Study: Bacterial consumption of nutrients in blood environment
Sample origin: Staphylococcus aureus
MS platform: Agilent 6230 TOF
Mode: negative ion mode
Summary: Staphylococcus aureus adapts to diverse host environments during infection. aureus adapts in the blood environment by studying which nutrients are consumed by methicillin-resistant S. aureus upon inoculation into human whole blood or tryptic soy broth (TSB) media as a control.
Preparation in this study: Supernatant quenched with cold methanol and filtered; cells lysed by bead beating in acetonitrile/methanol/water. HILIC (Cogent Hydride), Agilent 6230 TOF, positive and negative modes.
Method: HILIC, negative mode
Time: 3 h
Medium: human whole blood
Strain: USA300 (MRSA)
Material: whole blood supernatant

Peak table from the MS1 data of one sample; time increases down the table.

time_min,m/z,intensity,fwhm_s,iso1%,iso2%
22.74,532.831,7.6e3,334,-,-
22.74,284.949,6.2e3,14,-,-
22.75,482.857,6.7e3,16,-,-
22.77,90.132,1.6e4,12,-,-
22.77,440.880,9.8e3,108,-,-
22.77,446.883,7.9e3,5,-,-
22.77,338.904,6.8e3,13,-,-
22.77,360.883,6.7e3,66,-,-
22.79,290.938,1.2e4,20,-,-
22.79,464.847,7.1e3,269,-,-
22.80,196.951,1.0e4,24,-,-
22.80,294.947,7.7e3,37,-,-
22.82,430.872,1.0e4,9,-,-
22.82,444.892,8.3e3,8,-,-
22.82,358.987,7.9e3,237,-,-
22.89,262.928,9.8e3,15,-,-
22.89,338.899,7.2e3,8,-,-
22.89,236.948,7.1e3,8,-,-
22.90,582.846,6.3e3,7,-,-
22.92,274.948,1.5e4,311,-,-
22.92,432.870,8.0e3,83,-,-
22.92,352.917,7.9e3,28,-,-
22.92,284.941,7.0e3,5,-,-
22.92,195.940,6.1e3,9,-,-
22.92,221.957,6.1e3,56,-,-
22.94,211.960,9.1e3,31,-,-
22.94,544.827,7.8e3,5,-,-
22.95,1037.996,9.7e3,22,-,-
22.97,454.854,6.7e3,24,-,-
22.99,351.928,7.3e3,77,-,-
22.99,446.875,6.8e3,11,-,-
22.99,530.828,6.8e3,102,-,-
23.02,155.004,3.3e4,20,-,-
23.02,374.906,7.3e3,54,-,-
23.02,524.827,6.7e3,14,-,-
23.02,284.951,6.2e3,8,-,-
23.04,196.951,9.2e3,7,-,-
23.04,414.890,7.8e3,12,-,-
23.04,258.922,7.6e3,66,-,-
23.04,466.873,7.5e3,40,-,-
23.04,252.935,7.2e3,9,-,-
23.05,212.958,1.4e4,31,-,-
23.05,352.910,7.5e3,10,-,-
23.05,446.885,6.4e3,12,-,-
23.07,424.891,7.9e3,28,-,-
23.07,317.939,6.1e3,74,-,-
23.09,90.130,1.7e4,25,-,-
23.09,284.942,6.3e3,9,-,-
23.10,550.860,9.2e3,80,-,-
23.14,505.881,6.4e3,33,-,-
23.15,518.824,6.1e3,14,-,-
23.17,522.830,9.2e3,41,-,-
23.19,290.934,1.0e4,19,-,-
23.19,532.830,7.2e3,23,-,-
23.19,490.870,6.4e3,24,-,-
23.20,498.842,6.7e3,8,-,-
23.20,489.883,6.3e3,28,-,-
23.20,195.940,6.2e3,7,-,-
23.22,308.921,9.3e3,62,-,-
23.22,175.966,7.9e3,79,-,-
23.22,294.891,7.7e3,4,-,-
23.25,460.868,8.1e3,124,-,-
23.25,246.939,6.2e3,37,-,-
23.27,362.931,9.2e3,56,-,-
23.27,338.903,7.0e3,19,-,-
23.29,111.862,1.3e4,15,-,-
23.29,322.922,7.9e3,25,-,-
23.30,211.957,1.0e4,20,-,-
23.30,195.935,6.9e3,10,-,-
23.30,122.973,6.2e3,31,-,-
23.32,1038.012,1.0e4,5,-,-
23.32,544.838,6.5e3,35,-,-
23.32,474.871,6.3e3,23,-,-
23.35,582.841,6.4e3,12,-,-
23.37,209.956,1.9e4,59,-,-
23.37,396.904,6.1e3,40,-,-
23.39,281.006,8.7e3,10,-,-
23.39,470.867,6.7e3,71,-,-
23.40,216.934,1.2e4,26,-,-
23.40,284.944,7.1e3,6,-,-
23.40,342.993,6.6e3,12,-,-
23.42,500.856,7.8e3,19,-,-
23.45,352.918,7.6e3,11,-,-
23.47,358.985,6.6e3,26,-,-
23.49,155.007,3.0e4,6,-,-
23.50,111.861,1.2e4,11,-,-
23.50,236.947,6.9e3,11,-,-
23.52,290.936,1.1e4,8,-,-
23.54,276.924,7.1e3,50,-,-
23.55,258.920,7.6e3,26,-,-
23.59,482.860,6.8e3,22,-,-
23.60,196.952,1.1e4,16,-,-
23.62,446.879,7.8e3,28,-,-
23.62,474.870,6.3e3,21,-,-
23.62,544.831,6.2e3,14,-,-
23.64,290.940,1.2e4,9,-,-
23.64,484.869,6.8e3,40,-,-
23.69,284.942,7.8e3,18,-,-
23.69,474.878,6.4e3,9,-,-
23.70,281.005,8.3e3,13,-,-
23.72,155.004,3.3e4,13,-,-
23.75,362.934,8.8e3,11,-,-
23.75,460.864,6.7e3,7,-,-
23.77,582.845,6.6e3,22,-,-
23.79,500.849,6.3e3,11,-,-
23.80,1038.002,8.4e3,6,-,-
23.80,436.872,6.2e3,8,-,-
23.82,290.934,1.1e4,19,-,-
23.82,236.950,7.3e3,17,-,-
23.89,351.928,7.8e3,39,-,-
23.89,116.955,6.9e3,12,-,-
23.90,1037.990,8.8e3,4,-,-
